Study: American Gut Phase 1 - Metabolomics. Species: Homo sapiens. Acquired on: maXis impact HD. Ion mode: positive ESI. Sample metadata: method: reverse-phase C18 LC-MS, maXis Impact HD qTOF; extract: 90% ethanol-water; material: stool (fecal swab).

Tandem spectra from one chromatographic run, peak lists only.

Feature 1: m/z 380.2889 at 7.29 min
89.060 31
94.028 39
95.020 31
95.084 21
151.144 27
178.024 37
179.082 21
187.036 20
228.201 69
255.090 22
261.180 22
282.114 20
337.243 38
338.255 33
362.229 20
363.196 44
363.319 19
364.313 42
378.253 48
380.287 100

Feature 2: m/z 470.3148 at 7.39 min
80.059 5
83.085 5
85.102 10
89.061 18
102.067 5
159.113 5
166.092 10
188.106 5
213.199 5
239.144 7
239.236 6
283.262 100
284.214 6
284.267 27
325.200 6
341.283 6
351.202 5
459.278 5
467.807 10
468.321 7
468.396 5
468.794 10

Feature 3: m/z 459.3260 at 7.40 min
80.053 4
89.059 14
133.085 23
152.056 4
171.015 4
177.115 11
183.140 4
191.112 4
196.083 4
207.052 6
241.157 4
265.164 5
267.145 4
276.061 5
283.262 100
284.269 18
285.271 7
319.181 4
349.215 4
456.282 12
456.776 16
457.353 27

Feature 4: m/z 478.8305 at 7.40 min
81.071 3
89.060 15
98.983 4
102.070 3
133.085 17
157.122 3
161.071 3
174.074 3
174.186 3
177.109 9
220.139 3
221.137 7
232.132 3
239.238 4
282.281 3
283.263 100
284.268 20
349.199 4

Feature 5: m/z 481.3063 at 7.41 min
89.059 12
133.086 14
171.143 2
177.114 4
239.229 2
283.263 60
284.269 14
470.317 3
478.296 5
478.799 6
479.338 5
481.308 100

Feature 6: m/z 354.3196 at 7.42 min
75.026 7
77.005 8
95.015 5
113.078 4
117.073 3
129.073 5
147.083 4
251.272 3
295.285 4
311.277 3
313.292 30
314.297 10
315.292 4
331.302 100
332.307 24
333.299 5
349.313 7
354.318 54

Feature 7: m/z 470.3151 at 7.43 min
85.104 7
143.026 7
144.080 6
188.071 8
188.103 8
215.052 6
239.236 9
255.225 6
262.023 6
282.300 6
283.263 100
284.271 20
291.183 10
302.237 7
337.358 9
351.218 7
352.202 7
387.462 6
425.262 6
452.735 9
467.299 7
470.316 11

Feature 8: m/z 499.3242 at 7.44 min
95.090 5
118.146 3
133.089 6
145.015 4
181.071 3
205.142 3
218.113 4
231.148 3
239.237 3
256.245 3
261.257 3
276.154 3
283.261 20
284.272 8
285.086 3
321.284 3
409.715 3
441.325 3
447.253 3
497.194 4
497.357 5
499.325 100

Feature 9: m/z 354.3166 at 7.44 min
75.028 7
76.027 5
77.005 11
79.025 3
95.014 6
99.063 10
100.062 3
107.054 4
111.114 7
113.077 4
115.057 5
117.072 8
125.135 3
131.090 16
147.084 6
293.264 4
295.287 8
313.292 42
331.302 100
332.302 26
349.314 6
354.321 41

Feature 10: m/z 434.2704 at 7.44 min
89.064 9
98.984 55
133.087 7
159.076 10
171.143 7
174.075 8
179.000 12
180.980 22
194.997 12
197.011 8
214.993 10
218.094 8
233.072 7
240.112 10
243.214 8
277.127 7
283.263 26
284.265 12
295.263 7
409.284 15
416.389 7
434.272 100

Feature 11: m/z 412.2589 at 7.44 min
89.059 9
133.087 13
135.079 5
139.051 6
150.062 9
152.063 9
161.063 5
163.028 8
174.073 16
189.048 5
196.089 25
218.099 12
249.109 6
251.077 6
258.157 5
265.190 5
277.084 7
283.267 11
291.816 8
379.323 5
381.299 7
412.259 100

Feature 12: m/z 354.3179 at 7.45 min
77.006 12
95.018 8
99.063 5
117.073 7
131.088 10
135.083 5
147.084 4
295.280 9
313.293 26
314.295 6
331.304 100
332.305 23
333.297 4
349.269 3
349.311 7
354.318 62

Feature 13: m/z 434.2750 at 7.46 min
98.984 39
135.079 7
179.003 8
196.088 22
197.012 14
213.014 16
219.105 7
229.003 12
240.110 7
241.118 9
248.260 11
255.232 15
277.101 7
283.265 31
355.278 10
358.165 8
365.150 7
377.264 7
412.256 10
415.256 7
432.306 8
434.275 100

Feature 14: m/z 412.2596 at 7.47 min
95.083 6
135.080 5
137.133 5
145.018 4
153.170 5
158.985 4
174.078 14
177.073 4
199.094 4
218.100 5
247.068 5
251.241 5
277.091 4
282.930 4
283.260 20
285.268 4
293.233 6
321.119 4
388.320 5
390.745 5
393.845 5
412.260 100

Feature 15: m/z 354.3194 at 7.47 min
75.028 7
77.005 11
95.016 6
97.099 4
99.061 11
101.043 9
113.077 10
117.073 9
121.068 5
131.088 15
135.084 5
145.101 6
147.084 11
149.102 6
295.288 4
313.292 35
314.289 12
331.302 100
332.304 28
333.309 5
349.311 7
354.319 81

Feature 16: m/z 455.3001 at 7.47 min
98.986 10
143.880 7
149.059 8
163.075 8
171.118 6
204.997 9
207.201 6
252.125 6
270.243 7
281.099 7
283.262 9
283.745 9
306.151 10
313.281 6
328.816 7
329.173 9
396.742 10
417.382 6
434.258 7
453.198 6
453.290 7
455.299 100

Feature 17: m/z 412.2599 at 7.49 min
139.056 11
141.089 7
151.935 10
159.020 10
163.149 8
174.069 9
189.046 8
196.124 7
205.055 8
221.142 7
265.247 7
273.226 7
277.259 11
279.233 8
283.264 14
284.142 16
284.259 7
351.284 11
355.286 8
360.777 7
390.749 11
412.257 100

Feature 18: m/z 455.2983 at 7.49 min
82.942 9
109.101 8
119.000 8
139.154 11
147.119 6
175.120 9
183.167 6
187.111 8
188.062 8
261.177 7
263.233 8
283.260 9
303.189 8
341.139 7
377.221 6
452.358 5
452.782 8
453.320 15
455.302 100

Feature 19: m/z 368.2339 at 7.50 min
152.061 7
165.164 3
174.074 7
190.047 3
196.082 4
201.169 3
218.096 4
229.192 4
233.073 11
240.115 5
242.120 5
248.159 3
249.117 4
251.079 8
277.095 4
280.180 3
283.265 3
324.323 3
328.713 6
343.738 3
344.769 5
368.233 100

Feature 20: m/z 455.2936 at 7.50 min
89.063 15
96.092 14
98.989 12
134.086 8
171.138 20
172.142 8
173.920 9
231.210 7
235.238 8
253.183 10
255.229 6
259.976 6
271.248 7
283.265 7
315.200 8
355.690 11
392.270 9
392.303 8
395.739 10
397.174 6
453.318 7
455.295 100

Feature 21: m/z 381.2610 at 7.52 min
98.985 6
111.078 5
116.070 6
118.084 9
121.104 8
173.063 5
195.119 5
207.069 6
283.262 11
286.155 4
338.297 4
360.305 6
363.274 8
363.320 4
364.322 6
365.027 4
365.306 4
365.759 6
371.773 5
379.203 5
379.310 4
381.263 100

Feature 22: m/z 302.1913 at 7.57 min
113.058 8
141.008 5
145.018 14
148.126 6
174.075 18
183.078 6
184.887 6
207.050 10
233.072 11
254.083 7
256.265 8
277.095 18
283.178 6
283.220 7
283.264 11
289.711 9
290.118 6
302.192 100

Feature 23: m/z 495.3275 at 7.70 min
83.087 3
91.055 3
99.079 9
124.082 4
125.099 3
133.083 7
155.098 4
162.109 3
168.109 6
203.087 4
220.937 4
232.125 4
239.145 3
283.266 50
284.271 16
285.263 7
393.318 3
467.187 4
468.479 3
475.412 5
477.379 5
495.328 100

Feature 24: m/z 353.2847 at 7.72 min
75.028 10
77.006 11
85.046 7
95.015 8
99.065 6
113.078 6
115.059 5
129.073 5
131.090 13
135.080 7
147.081 6
161.099 6
267.007 5
267.248 5
313.297 31
314.288 5
331.241 5
331.303 94
332.031 4
332.304 7
337.350 4
353.285 100

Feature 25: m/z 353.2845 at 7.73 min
75.027 9
77.007 5
83.087 6
95.016 5
99.063 4
101.043 4
113.077 6
127.096 3
129.072 3
147.084 8
295.278 5
306.173 3
311.100 3
313.291 17
314.291 3
331.304 85
332.303 20
349.313 14
350.320 3
351.285 5
353.282 100

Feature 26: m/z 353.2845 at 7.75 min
75.026 7
75.059 3
77.004 4
93.039 4
101.041 7
113.079 8
117.075 7
123.118 7
129.074 4
131.090 11
145.104 7
147.091 4
149.100 5
271.124 3
295.285 6
313.293 16
331.303 82
332.307 8
333.309 4
349.320 4
351.260 4
353.285 100

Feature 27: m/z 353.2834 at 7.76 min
76.034 4
77.007 6
95.016 3
99.064 10
117.073 5
121.071 4
131.086 7
135.086 4
145.110 4
147.083 11
149.099 4
251.278 4
281.812 3
295.279 8
313.293 27
314.292 9
331.304 100
332.304 16
340.322 3
349.313 10
353.283 71

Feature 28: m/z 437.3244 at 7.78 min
85.102 2
88.075 1
98.985 22
100.986 2
116.995 3
119.087 2
153.189 2
168.965 2
181.997 2
194.999 1
209.026 2
229.996 2
239.141 1
260.145 1
325.165 2
341.252 1
383.195 1
418.337 2
434.300 4
435.258 1
435.307 13
437.324 100

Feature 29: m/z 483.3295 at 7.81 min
113.066 3
481.269 5
481.350 100
483.330 43

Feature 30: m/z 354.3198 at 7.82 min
75.025 8
77.005 6
95.018 6
99.063 6
117.074 7
131.087 11
139.149 3
141.110 3
147.084 7
295.286 5
313.293 27
314.297 6
331.303 100
332.305 20
333.298 5
349.311 4
354.319 53
